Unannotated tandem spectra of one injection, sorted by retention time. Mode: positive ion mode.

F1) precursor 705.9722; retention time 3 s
Masse 82.9438 Int. 79
Masse 176.0667 Int. 53
Masse 288.8484 Int. 58
Masse 582.0212 Int. 93
Masse 602.0323 Int. 118
Masse 603.0282 Int. 61
Masse 644.0121 Int. 999
Masse 645.0111 Int. 163
Masse 665.9751 Int. 57
Masse 705.9813 Int. 261

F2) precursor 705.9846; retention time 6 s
Masse 257.2111 Int. 41
Masse 349.8809 Int. 38
Masse 518.0117 Int. 37
Masse 547.0341 Int. 30
Masse 622.0312 Int. 62
Masse 644.0122 Int. 999
Masse 645.0230 Int. 103
Masse 646.0095 Int. 64
Masse 689.9958 Int. 42
Masse 705.9854 Int. 114

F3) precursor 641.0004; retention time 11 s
Masse 380.4424 Int. 438
Masse 445.8637 Int. 371
Masse 520.7590 Int. 362
Masse 525.6914 Int. 402
Masse 526.6766 Int. 385
Masse 558.8315 Int. 424
Masse 582.0156 Int. 407
Masse 602.0256 Int. 999

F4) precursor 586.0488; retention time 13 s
Masse 191.0766 Int. 999
Masse 192.0806 Int. 224
Masse 353.1409 Int. 156
Masse 415.1221 Int. 97
Masse 499.2444 Int. 215
Masse 505.2619 Int. 240
Masse 515.2142 Int. 153
Masse 521.2343 Int. 149
Masse 527.2574 Int. 91
Masse 558.0155 Int. 126

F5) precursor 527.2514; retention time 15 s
Masse 164.0285 Int. 409
Masse 164.9246 Int. 134
Masse 169.0942 Int. 116
Masse 177.0250 Int. 207
Masse 180.0029 Int. 143
Masse 191.0771 Int. 999
Masse 222.8887 Int. 135
Masse 244.8718 Int. 171
Masse 306.9927 Int. 109
Masse 342.1177 Int. 100

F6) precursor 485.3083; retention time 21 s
Masse 86.0959 Int. 115
Masse 131.1166 Int. 171
Masse 147.1111 Int. 254
Masse 226.1540 Int. 150
Masse 242.1501 Int. 119
Masse 244.1657 Int. 999
Masse 245.1682 Int. 137
Masse 355.1974 Int. 122
Masse 356.1401 Int. 91
Masse 485.3118 Int. 199

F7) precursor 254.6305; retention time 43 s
Masse 84.0428 Int. 64
Masse 86.0940 Int. 66
Masse 98.0586 Int. 60
Masse 110.0711 Int. 999
Masse 111.0727 Int. 83
Masse 143.1172 Int. 64
Masse 167.1191 Int. 160
Masse 195.1114 Int. 121
Masse 209.1023 Int. 83
Masse 227.1158 Int. 102

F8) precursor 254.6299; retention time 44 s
Masse 82.0542 Int. 51
Masse 84.0462 Int. 124
Masse 93.0464 Int. 103
Masse 95.0595 Int. 51
Masse 110.0717 Int. 999
Masse 111.0716 Int. 81
Masse 121.0409 Int. 70
Masse 181.1127 Int. 58
Masse 195.1154 Int. 131
Masse 227.1178 Int. 76

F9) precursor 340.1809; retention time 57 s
Masse 110.0706 Int. 999
Masse 130.0491 Int. 173
Masse 155.0916 Int. 514
Masse 221.1044 Int. 225
Masse 248.1135 Int. 132
Masse 249.0977 Int. 423
Masse 266.1247 Int. 663
Masse 288.1104 Int. 441
Masse 305.1345 Int. 430
Masse 323.1445 Int. 408

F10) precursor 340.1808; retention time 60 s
Masse 110.0714 Int. 999
Masse 130.0497 Int. 150
Masse 155.0925 Int. 503
Masse 221.1037 Int. 132
Masse 249.0976 Int. 331
Masse 266.1245 Int. 548
Masse 287.1246 Int. 129
Masse 288.1083 Int. 415
Masse 305.1354 Int. 312
Masse 323.1467 Int. 360

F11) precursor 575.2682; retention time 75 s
Masse 129.0649 Int. 115
Masse 133.0607 Int. 513
Masse 198.0867 Int. 127
Masse 215.1377 Int. 179
Masse 216.0976 Int. 193
Masse 227.1012 Int. 113
Masse 241.0813 Int. 117
Masse 244.0919 Int. 999
Masse 356.1062 Int. 154
Masse 373.1343 Int. 479

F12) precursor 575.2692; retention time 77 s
Masse 133.0605 Int. 407
Masse 197.1283 Int. 169
Masse 198.0868 Int. 123
Masse 215.1387 Int. 208
Masse 216.1000 Int. 158
Masse 244.0927 Int. 999
Masse 245.0941 Int. 117
Masse 356.1091 Int. 126
Masse 373.1348 Int. 446
Masse 428.2125 Int. 134

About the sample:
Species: Staphylococcus aureus
Instrument: impact
Time: 3.5 h
Medium: CA-MHB
Strain: TCH1516
Method: positive polarity, MS2
Study: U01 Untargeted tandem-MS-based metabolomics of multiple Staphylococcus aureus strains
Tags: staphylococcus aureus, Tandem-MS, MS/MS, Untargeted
